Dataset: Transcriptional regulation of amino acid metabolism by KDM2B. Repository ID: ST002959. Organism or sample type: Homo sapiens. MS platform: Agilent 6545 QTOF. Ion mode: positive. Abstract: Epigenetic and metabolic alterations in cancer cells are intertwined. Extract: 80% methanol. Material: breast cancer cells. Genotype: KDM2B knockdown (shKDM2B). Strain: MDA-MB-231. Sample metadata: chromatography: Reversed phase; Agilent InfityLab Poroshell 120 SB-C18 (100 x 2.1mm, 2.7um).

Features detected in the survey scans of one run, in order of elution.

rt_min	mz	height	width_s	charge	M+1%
0.49	161.969	3.3e5	6	-	-
0.73	161.981	3.4e5	26	-	-
0.98	307.652	1.1e6	6	1	5
0.98	246.089	8.5e5	4	-	-
0.98	245.081	3.1e5	4	-	-
0.98	303.147	2.6e5	5	-	-
0.99	232.180	7.3e5	10	-	-
0.99	291.640	5.3e5	8	1	8
0.99	343.144	3.8e5	5	-	-
1.00	200.765	2.2e5	7	-	-
1.01	214.139	1.2e6	4	-	-
1.01	277.956	3.7e5	4	-	-
1.01	264.948	3.3e5	4	-	-
1.01	325.627	3.1e5	4	2	45
1.01	230.117	2.3e5	5	-	-
1.03	247.014	1.4e6	3	1	27
1.03	216.950	1.1e6	3	-	-
1.03	85.089	1.1e6	7	-	-
1.03	230.966	1.1e6	4	1	10
1.03	248.976	1.0e6	4	-	-
1.03	145.607	9.6e5	7	-	-
1.03	174.136	8.7e5	8	2	22
1.03	88.991	5.5e5	5	-	-
1.03	125.986	5.4e5	5	-	-
1.03	183.141	5.3e5	6	2	20
1.03	271.197	5.2e5	5	1	20
1.03	214.988	4.8e5	4	1	22
1.03	161.029	4.7e5	3	-	-
1.03	263.941	4.6e5	5	-	-
1.03	328.120	4.6e5	3	-	-
1.03	200.972	4.3e5	4	-	-
1.03	286.958	3.7e5	3	-	-
1.03	262.992	3.4e5	3	-	-
1.03	330.930	3.0e5	3	-	-
1.03	344.097	2.2e5	3	-	-
1.03	348.940	2.1e5	3	-	-
1.03	287.175	2.0e5	4	-	-
1.03	599.165	2.0e5	3	-	-
1.03	329.121	2.0e5	2	-	-
1.03	332.963	1.9e5	3	-	-
1.03	94.104	1.7e5	5	-	-
1.03	254.083	1.7e5	3	-	-
1.03	330.117	1.6e5	2	-	-
1.04	130.965	1.3e6	5	-	-
1.04	153.006	1.2e6	3	-	-
1.04	181.001	8.6e5	5	-	-
1.04	146.030	6.8e5	5	-	-
1.04	110.009	5.8e5	5	-	-
1.04	114.987	5.2e5	3	-	-
1.04	174.975	4.8e5	3	-	-
1.04	143.997	4.7e5	5	-	-
1.04	102.617	4.2e5	7	-	-
1.04	140.952	4.0e5	5	-	-
1.04	132.077	3.5e5	3	-	-
1.04	176.974	3.1e5	5	-	-
1.04	158.012	3.1e5	4	-	-
1.04	195.017	3.1e5	4	-	-
1.04	180.040	2.9e5	3	-	-
1.04	144.947	2.5e5	4	-	-
1.04	249.925	2.0e5	4	-	-
1.04	131.154	1.8e5	10	-	-
1.04	85.591	1.8e5	5	-	-
1.05	268.960	8.4e5	2	-	-
1.05	334.913	7.7e5	3	-	-
1.05	305.147	5.4e5	3	-	-
1.06	154.980	1.4e6	3	-	-
1.06	386.924	1.1e6	3	-	-
1.06	206.954	1.0e6	3	-	-
1.06	454.912	8.7e5	3	-	-
1.06	168.147	8.2e5	4	-	-
1.06	304.893	6.5e5	3	-	-
1.06	170.957	6.2e5	3	-	-
1.06	225.204	3.6e5	3	-	-
1.07	816.841	1.4e6	3	-	-
1.07	560.870	1.1e6	3	-	-
1.07	492.882	1.1e6	3	-	-
1.07	600.283	7.8e5	5	-	-
1.07	406.948	6.4e5	3	-	-
1.07	191.076	4.7e5	3	-	-
1.07	440.869	4.4e5	3	-	-
1.07	259.063	2.8e5	3	-	-
1.07	327.051	2.8e5	3	-	-
1.08	563.879	8.1e5	2	-	-
1.08	540.881	7.3e5	2	-	-
1.08	704.867	6.1e5	2	-	-
1.08	435.398	6.0e5	5	-	-
1.08	568.891	5.5e5	2	-	-
1.09	263.146	4.4e5	5	-	-
1.09	82.027	4.1e5	5	-	-
1.09	441.297	2.7e5	5	-	-
1.09	293.150	2.6e5	4	-	-
1.09	180.135	2.3e5	4	-	-
1.10	360.860	1.4e6	2	-	-
1.10	193.131	8.4e5	5	-	-
1.10	186.912	7.6e5	2	-	-
1.10	115.037	5.5e5	4	-	-
1.10	195.135	3.4e5	4	-	-
1.10	582.273	3.2e5	3	-	-
1.10	185.114	2.6e5	5	-	-
1.12	476.778	1.3e6	2	-	-
